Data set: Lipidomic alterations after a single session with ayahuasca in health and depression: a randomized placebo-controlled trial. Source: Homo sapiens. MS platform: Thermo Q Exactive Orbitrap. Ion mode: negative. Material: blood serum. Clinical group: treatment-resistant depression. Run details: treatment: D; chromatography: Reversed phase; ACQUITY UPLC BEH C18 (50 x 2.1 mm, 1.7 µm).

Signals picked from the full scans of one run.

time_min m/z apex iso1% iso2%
10.51 585.2783 2.2e5 - -
10.51 371.2079 2.0e5 - -
10.51 402.9979 1.8e5 - -
10.52 490.8733 4.1e5 - -
10.52 209.0044 4.0e5 - -
10.52 711.3426 3.3e5 - -
10.52 663.6293 3.1e5 - -
10.52 483.0019 3.0e5 - -
10.52 657.3168 3.0e5 - -
10.52 440.9505 2.9e5 - -
10.52 285.0264 2.9e5 - -
10.52 487.2904 2.8e5 - -
10.52 330.9472 2.4e5 - -
10.52 200.9452 2.3e5 - -
10.52 241.1446 2.0e5 - -
10.52 569.3552 1.8e5 - -
10.53 442.9802 3.9e5 - -
10.53 428.9155 3.6e5 - -
10.53 630.3423 3.3e5 - -
10.53 336.9520 3.2e5 - -
10.53 689.3095 3.1e5 - -
10.53 192.1395 2.8e5 - -
10.53 727.2829 2.8e5 - -
10.53 407.2834 2.6e5 - -
10.53 183.1027 2.6e5 - -
10.53 490.8192 2.4e5 - -
10.53 476.9084 1.8e5 - -
10.55 375.2936 4.3e5 - -
10.55 593.3191 4.1e5 - -
10.55 196.9943 3.9e5 - -
10.55 306.0268 3.7e5 - -
10.55 733.5660 3.3e5 - -
10.55 717.3378 2.9e5 - -
10.55 382.3774 2.8e5 - -
10.55 287.9117 2.7e5 - -
10.55 675.3474 2.4e5 - -
10.55 124.8471 2.0e5 - -
10.56 268.9016 2.7e5 - -
10.56 183.0330 2.5e5 - -
10.57 256.9461 3.3e5 - -
10.57 561.4527 3.0e5 - -
10.57 621.4739 2.9e5 - -
10.57 572.8232 2.3e5 - -
10.57 350.9479 2.2e5 - -
10.57 465.5770 1.8e5 - -
10.58 445.2575 3.6e5 - -
10.58 550.8400 3.4e5 - -
10.58 350.8502 3.1e5 - -
10.58 328.9591 2.9e5 - -
10.58 612.3674 2.8e5 - -
10.58 203.9908 2.7e5 - -
10.58 228.2050 2.5e5 - -
10.58 926.6326 2.2e5 - -
10.59 689.5580 4.0e5 - -
10.59 378.0584 2.6e5 - -
10.59 597.2174 2.5e5 - -
10.59 275.0265 2.3e5 - -
10.59 437.2765 2.2e5 - -
10.59 211.1340 1.9e5 - -
10.60 790.5606 3.4e5 58 -
10.60 314.9159 3.4e5 - -
10.60 472.9172 3.3e5 - -
10.60 301.0776 2.1e5 - -
10.60 512.8557 1.8e5 - -
10.62 480.3255 4.0e5 - -
10.62 291.0078 3.7e5 - -
10.62 396.9832 3.1e5 - -
10.62 172.1426 2.2e5 - -
10.62 319.0341 2.0e5 - -
10.63 531.2843 3.2e5 - -
10.63 150.0019 2.8e5 - -
10.63 708.6600 2.2e5 - -
10.64 545.4578 3.8e5 - -
10.64 900.5950 3.3e5 - -
10.64 869.6756 2.9e5 - -
10.64 350.9480 2.8e5 - -
10.64 707.6567 2.5e5 - -
10.64 209.9342 2.4e5 - -
10.64 389.1821 2.2e5 - -
10.65 356.9751 4.2e5 - -
10.65 255.9490 3.9e5 - -
10.65 284.0305 3.4e5 - -
10.65 807.3340 2.8e5 - -
10.65 459.3277 2.8e5 - -
10.65 839.3261 2.7e5 - -
10.65 300.9122 2.0e5 - -
10.66 750.3043 4.3e5 53 -
10.66 141.0124 3.5e5 - -
10.66 567.3786 3.3e5 - -
10.66 670.5745 3.2e5 - -
10.66 224.9931 2.4e5 - -
10.66 254.9066 2.1e5 - -
10.68 412.9506 4.3e5 - -
10.68 478.9338 4.2e5 - -
10.68 314.9808 3.4e5 - -
10.68 549.5256 3.4e5 - -
10.68 375.2027 2.6e5 - -
10.69 448.9971 4.2e5 - -
10.69 375.8946 3.7e5 - -
10.69 693.3388 3.6e5 - -
